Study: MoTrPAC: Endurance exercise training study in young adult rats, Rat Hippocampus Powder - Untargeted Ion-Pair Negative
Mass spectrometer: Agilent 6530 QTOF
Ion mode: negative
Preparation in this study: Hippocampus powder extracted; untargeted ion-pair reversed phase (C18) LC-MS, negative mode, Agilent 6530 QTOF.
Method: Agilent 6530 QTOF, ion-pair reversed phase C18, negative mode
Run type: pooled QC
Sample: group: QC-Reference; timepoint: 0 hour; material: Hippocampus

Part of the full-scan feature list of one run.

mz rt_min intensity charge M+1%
472.259 14.09 2.0e3 - -
1093.053 14.09 2.0e3 1 72
1183.061 14.09 2.0e3 1 70
1057.041 14.09 2.0e3 - -
1157.059 14.09 1.9e3 1 64
1149.055 14.09 1.9e3 - -
468.286 14.09 1.9e3 - -
1103.048 14.09 1.8e3 - -
1045.045 14.09 1.8e3 - -
1059.047 14.09 1.7e3 - -
1080.056 14.09 1.6e3 - -
1037.034 14.09 1.5e3 - -
1148.062 14.09 1.5e3 - -
1025.045 14.09 1.5e3 - -
1006.054 14.09 1.4e3 - -
1134.056 14.09 1.3e3 - -
1178.072 14.09 1.3e3 - -
1054.052 14.09 1.3e3 - -
1162.066 14.09 1.3e3 - -
1174.077 14.09 1.2e3 - -
957.041 14.09 1.2e3 - -
985.014 14.10 1.7e3 - -
986.048 14.10 1.6e3 - -
1066.061 14.10 1.4e3 - -
894.045 14.10 1.1e3 - -
942.055 14.10 1.1e3 - -
917.011 14.12 1.1e3 - -
953.011 14.14 3.2e3 - -
1157.020 14.14 2.2e3 1 89
1067.008 14.14 2.2e3 - -
1135.018 14.14 2.0e3 - -
1003.002 14.14 1.7e3 - -
954.029 14.14 1.5e3 - -
967.010 14.14 1.5e3 - -
896.989 14.14 1.2e3 - -
921.007 14.14 1.1e3 - -
935.010 14.14 1.1e3 - -
391.278 14.15 3.4e3 - -
1167.008 14.15 2.8e3 - -
1139.017 14.15 2.5e3 - -
1113.011 14.15 2.4e3 - -
1093.013 14.15 2.1e3 - -
1111.019 14.15 2.0e3 - -
1061.004 14.15 2.0e3 - -
1189.017 14.15 2.0e3 - -
1057.006 14.15 1.8e3 - -
1192.037 14.15 1.8e3 - -
1015.011 14.15 1.7e3 - -
1018.998 14.15 1.6e3 - -
1002.029 14.15 1.5e3 - -
834.020 14.15 1.4e3 - -
598.952 14.15 1.1e3 - -
1143.004 14.17 2.5e3 - -
1117.014 14.17 2.5e3 1 77
1125.013 14.17 2.4e3 - -
1081.011 14.17 2.4e3 - -
1173.021 14.17 2.1e3 1 79
1141.010 14.17 2.1e3 - -
1184.027 14.17 2.0e3 - -
979.008 14.17 1.8e3 - -
1103.016 14.17 1.7e3 1 103
999.000 14.17 1.7e3 - -
918.994 14.17 1.7e3 - -
1048.023 14.17 1.7e3 - -
947.004 14.17 1.3e3 - -
972.021 14.17 1.3e3 - -
933.016 14.17 1.1e3 - -
469.012 14.19 2.7e3 - -
1087.000 14.19 2.4e3 - -
1129.009 14.19 2.2e3 - -
992.998 14.19 1.7e3 - -
914.993 14.19 1.1e3 - -
486.860 14.20 4.5e3 - -
316.909 14.20 3.4e3 - -
1122.983 14.20 2.9e3 - -
387.013 14.20 2.7e3 - -
1121.013 14.20 2.6e3 - -
132.919 14.20 2.6e3 - -
1151.013 14.20 2.5e3 - -
1144.996 14.20 2.5e3 - -
1026.005 14.20 2.4e3 1 77
1114.026 14.20 2.3e3 - -
1069.009 14.20 2.2e3 - -
1165.010 14.20 2.1e3 - -
1033.007 14.20 2.1e3 - -
1078.024 14.20 1.8e3 - -
1030.016 14.20 1.6e3 - -
973.005 14.20 1.6e3 1 86
910.978 14.20 1.4e3 - -
283.127 14.20 1.3e3 - -
576.262 14.20 1.2e3 - -
873.000 14.20 1.1e3 - -
928.014 14.20 1.1e3 - -
880.993 14.20 1.0e3 - -
467.271 14.22 4.6e3 - -
401.883 14.22 4.1e3 - -
1095.000 14.22 2.4e3 - -
1163.019 14.22 2.3e3 - -
1116.997 14.22 2.3e3 - -
1136.998 14.22 2.2e3 - -
1177.017 14.22 2.2e3 - -
1106.031 14.22 2.2e3 - -
1155.002 14.22 2.0e3 - -
1025.003 14.22 2.0e3 - -
1055.005 14.22 2.0e3 - -
573.295 14.22 2.0e3 - -
1074.022 14.22 1.9e3 - -
1036.017 14.22 1.9e3 - -
542.301 14.22 1.9e3 - -
1010.991 14.22 1.9e3 - -
1128.042 14.22 1.8e3 - -
407.250 14.22 1.7e3 - -
1076.026 14.22 1.7e3 - -
1010.018 14.22 1.6e3 - -
1014.026 14.22 1.5e3 - -
998.022 14.22 1.5e3 - -
912.998 14.22 1.3e3 - -
923.007 14.22 1.1e3 - -
528.455 14.22 1.0e3 - -
1124.993 14.24 2.3e3 - -
1073.001 14.24 2.3e3 - -
1109.011 14.24 2.2e3 - -
1064.019 14.24 2.1e3 - -
1083.012 14.24 2.1e3 1 104
1144.021 14.24 2.0e3 1 108
1160.023 14.24 2.0e3 - -
1182.029 14.24 2.0e3 - -
1049.013 14.24 1.9e3 1 92
1110.030 14.24 1.9e3 - -
1014.996 14.24 1.8e3 - -
1196.033 14.24 1.7e3 - -
991.007 14.24 1.7e3 - -
1000.016 14.24 1.6e3 - -
951.006 14.24 1.6e3 - -
585.328 14.24 1.6e3 - -
1014.009 14.24 1.5e3 - -
131.940 14.24 1.2e3 - -
1052.997 14.25 2.4e3 - -
1106.994 14.25 2.3e3 - -
1096.990 14.25 2.3e3 - -
1115.015 14.25 2.2e3 1 89
1133.013 14.25 2.1e3 - -
554.326 14.25 2.0e3 1 54
1070.992 14.25 2.0e3 - -
1170.028 14.25 1.7e3 - -
929.000 14.25 1.6e3 - -
958.022 14.25 1.5e3 - -
968.004 14.25 1.5e3 - -
100.930 14.25 1.3e3 - -
834.008 14.25 1.2e3 1 72
1164.026 14.27 2.6e3 - -
1172.029 14.27 2.5e3 - -
1160.997 14.27 2.4e3 - -
1091.004 14.27 2.2e3 - -
1099.006 14.27 2.2e3 - -
1187.014 14.27 2.1e3 - -
1002.012 14.27 1.9e3 - -
1059.002 14.27 1.9e3 - -
1032.022 14.27 1.9e3 - -
546.249 14.27 1.4e3 - -
962.014 14.27 1.4e3 - -
395.134 14.27 1.2e3 - -
920.992 14.27 1.1e3 - -
562.236 14.27 1.0e3 - -
1037.995 14.29 3.5e3 - -
295.214 14.29 3.4e3 - -
1147.009 14.29 2.9e3 - -
1185.004 14.29 2.7e3 - -
1183.012 14.29 2.7e3 - -
1156.998 14.29 2.6e3 - -
1130.997 14.29 2.3e3 - -
1035.001 14.29 2.2e3 - -
1120.997 14.29 2.2e3 1 111
1148.997 14.29 2.1e3 - -
1188.999 14.29 2.1e3 - -
998.004 14.29 2.1e3 - -
1082.990 14.29 2.0e3 - -
1101.003 14.29 2.0e3 - -
1176.016 14.29 2.0e3 - -
975.999 14.29 2.0e3 - -
1122.017 14.29 2.0e3 - -
925.995 14.29 1.8e3 - -
1006.989 14.29 1.8e3 - -
477.930 14.29 1.6e3 - -
938.985 14.29 1.5e3 1 92
954.990 14.29 1.3e3 - -
931.012 14.29 1.2e3 - -
467.267 14.30 4.2e3 - -
434.267 14.30 3.9e3 - -
141.012 14.30 2.8e3 - -
1080.015 14.30 2.6e3 - -
1138.011 14.30 2.5e3 1 105
1064.004 14.30 2.4e3 - -
1150.999 14.30 2.4e3 1 96
1080.986 14.30 2.3e3 - -
1088.007 14.30 2.3e3 - -
868.022 14.30 2.2e3 - -
1132.999 14.30 2.2e3 - -
1140.996 14.30 2.1e3 - -
1126.987 14.30 2.1e3 - -
1054.997 14.30 2.0e3 - -
918.984 14.30 1.7e3 - -
974.986 14.30 1.6e3 - -
999.998 14.30 1.5e3 - -
996.986 14.30 1.5e3 - -
935.996 14.30 1.5e3 - -
956.012 14.30 1.4e3 - -
352.231 14.30 1.3e3 - -
405.287 14.30 1.3e3 - -
946.993 14.30 1.2e3 - -
468.267 14.32 3.0e3 - -
231.935 14.32 3.0e3 - -
389.983 14.32 3.0e3 - -
1159.002 14.32 2.5e3 - -
1136.008 14.32 2.4e3 - -
1046.003 14.32 2.4e3 - -
1174.012 14.32 2.3e3 - -
1048.005 14.32 2.2e3 - -
1086.016 14.32 2.2e3 - -
1074.005 14.32 2.1e3 - -
1163.000 14.32 2.1e3 - -
1008.999 14.32 1.7e3 - -
1048.995 14.32 1.7e3 - -
966.993 14.32 1.7e3 - -
553.983 14.32 1.5e3 - -
990.995 14.32 1.4e3 - -
948.989 14.32 1.4e3 - -
900.989 14.32 1.1e3 - -
894.995 14.32 1.1e3 - -
557.295 14.34 4.0e3 - -
1034.002 14.34 2.5e3 - -
1068.003 14.34 2.4e3 - -
1110.010 14.34 2.4e3 - -
1016.006 14.34 2.4e3 - -
1100.010 14.34 2.3e3 - -
1066.016 14.34 2.2e3 - -
1044.006 14.34 2.1e3 1 91
1013.997 14.34 2.1e3 - -
1022.002 14.34 2.1e3 - -
1012.014 14.34 2.1e3 - -
1176.997 14.34 2.1e3 - -
994.003 14.34 1.9e3 - -
961.999 14.34 1.9e3 - -
266.201 14.34 1.9e3 - -
994.994 14.34 1.8e3 - -
957.994 14.34 1.7e3 - -
960.998 14.34 1.6e3 - -
1007.000 14.34 1.6e3 - -
635.981 14.34 1.5e3 - -
950.985 14.34 1.5e3 - -
595.969 14.34 1.4e3 - -
912.979 14.34 1.4e3 - -
908.993 14.34 1.2e3 - -
897.997 14.34 1.1e3 - -
1194.013 14.35 2.8e3 - -
1119.001 14.35 2.5e3 - -
1191.007 14.35 2.4e3 1 84
1162.012 14.35 2.3e3 - -
1060.007 14.35 2.3e3 - -
1150.006 14.35 2.3e3 - -
1128.008 14.35 2.3e3 1 89
1179.003 14.35 2.2e3 1 100
951.997 14.35 2.1e3 - -
972.000 14.35 2.1e3 1 66
953.995 14.35 2.0e3 - -
987.992 14.35 2.0e3 1 84
1084.006 14.35 2.0e3 - -
964.000 14.35 1.9e3 1 84
498.278 14.35 1.9e3 - -
512.285 14.35 1.7e3 - -
1026.990 14.35 1.7e3 - -
485.259 14.35 1.7e3 - -
1004.997 14.35 1.7e3 - -
968.984 14.35 1.6e3 - -
945.986 14.35 1.6e3 - -
936.978 14.35 1.2e3 - -
510.997 14.35 1.2e3 - -
914.979 14.35 1.1e3 - -
896.971 14.35 1.1e3 - -
1194.025 14.37 2.7e3 - -
1186.020 14.37 2.7e3 - -
1042.006 14.37 2.4e3 - -
435.087 14.37 2.4e3 - -
1120.020 14.37 2.4e3 - -
1118.017 14.37 2.4e3 - -
1098.014 14.37 2.3e3 - -
1195.000 14.37 2.3e3 1 112
1152.998 14.37 2.3e3 - -
1166.019 14.37 2.2e3 - -
1054.009 14.37 2.2e3 - -
1096.022 14.37 2.2e3 - -
1078.006 14.37 2.2e3 - -
1030.002 14.37 2.1e3 - -
1164.998 14.37 2.0e3 - -
1070.016 14.37 1.9e3 - -
1020.996 14.37 1.8e3 - -
970.013 14.37 1.8e3 - -
1028.995 14.37 1.7e3 - -
63.991 14.37 1.7e3 - -
922.013 14.37 1.7e3 - -
978.990 14.37 1.6e3 - -
919.999 14.37 1.6e3 - -
940.998 14.37 1.5e3 - -
934.003 14.37 1.4e3 - -
347.138 14.37 1.2e3 - -
884.002 14.37 1.1e3 - -
812.222 14.37 1.1e3 - -
889.000 14.37 1.0e3 - -
1072.014 14.39 2.6e3 - -
1136.022 14.39 2.5e3 - -
995.998 14.39 2.4e3 - -
1178.017 14.39 2.3e3 - -
1084.014 14.39 2.3e3 - -
542.296 14.39 2.1e3 - -
1067.007 14.39 2.0e3 - -
949.995 14.39 1.8e3 - -
946.004 14.39 1.6e3 - -
469.272 14.39 1.4e3 - -
859.974 14.39 1.4e3 - -
397.128 14.39 1.3e3 - -
499.285 14.39 1.3e3 - -
922.992 14.39 1.1e3 - -
910.004 14.39 1.1e3 - -
572.286 14.40 4.7e3 1 55
567.295 14.40 4.6e3 1 42
1092.008 14.40 2.6e3 - -
1184.007 14.40 2.5e3 - -
1116.004 14.40 2.5e3 - -
1156.015 14.40 2.4e3 - -
1106.007 14.40 2.4e3 - -
1132.014 14.40 2.4e3 - -
1112.011 14.40 2.4e3 - -
1108.012 14.40 2.4e3 - -
1188.012 14.40 2.3e3 - -
1190.013 14.40 2.3e3 - -
1120.005 14.40 2.3e3 - -
1098.003 14.40 2.2e3 - -
1070.001 14.40 2.2e3 - -
461.143 14.40 2.2e3 - -
1094.010 14.40 2.1e3 - -
1068.995 14.40 1.9e3 - -
986.007 14.40 1.9e3 - -
927.999 14.40 1.7e3 - -
115.916 14.40 1.6e3 - -
933.995 14.40 1.6e3 - -
305.011 14.40 1.6e3 - -
937.991 14.40 1.6e3 - -
915.997 14.40 1.5e3 - -
923.988 14.40 1.3e3 - -
727.562 14.40 1.1e3 - -
484.257 14.42 4.9e3 - -
440.143 14.42 2.7e3 - -
787.221 14.42 2.7e3 - -
1158.011 14.42 2.5e3 - -
1020.002 14.42 2.4e3 - -
1148.015 14.42 2.4e3 - -
1174.998 14.42 2.3e3 - -
1009.996 14.42 2.3e3 - -
1160.009 14.42 2.3e3 - -
1170.010 14.42 2.2e3 - -
1168.008 14.42 2.2e3 - -
1172.010 14.42 2.1e3 - -
1052.002 14.42 2.1e3 - -
977.991 14.42 2.0e3 - -
1001.999 14.42 2.0e3 - -
955.994 14.42 1.9e3 - -
1127.001 14.42 1.9e3 - -
556.262 14.42 1.8e3 - -
973.994 14.42 1.8e3 - -
1008.005 14.42 1.8e3 - -
309.139 14.42 1.8e3 - -
1150.991 14.42 1.8e3 - -
970.983 14.42 1.5e3 - -
429.286 14.42 1.4e3 - -
295.218 14.42 1.4e3 - -
926.990 14.42 1.3e3 - -
918.002 14.42 1.1e3 - -
1140.008 14.44 2.3e3 - -
1146.006 14.44 2.3e3 - -
1112.995 14.44 2.0e3 - -
957.165 14.44 1.9e3 - -
959.998 14.44 1.7e3 - -
648.308 14.44 1.7e3 - -
911.990 14.44 1.6e3 - -
1036.987 14.44 1.6e3 - -
913.997 14.44 1.6e3 - -
464.113 14.44 1.5e3 - -
723.015 14.44 1.5e3 - -
893.988 14.44 1.5e3 - -
481.280 14.44 1.4e3 - -
497.296 14.44 1.4e3 - -
930.982 14.44 1.3e3 - -
598.945 14.44 1.3e3 - -
901.991 14.44 1.3e3 - -
942.984 14.44 1.3e3 - -
1061.914 14.45 3.8e3 - -
976.945 14.45 3.8e3 - -
1146.889 14.45 3.6e3 - -
1058.018 14.45 2.4e3 - -
1024.000 14.45 2.2e3 - -
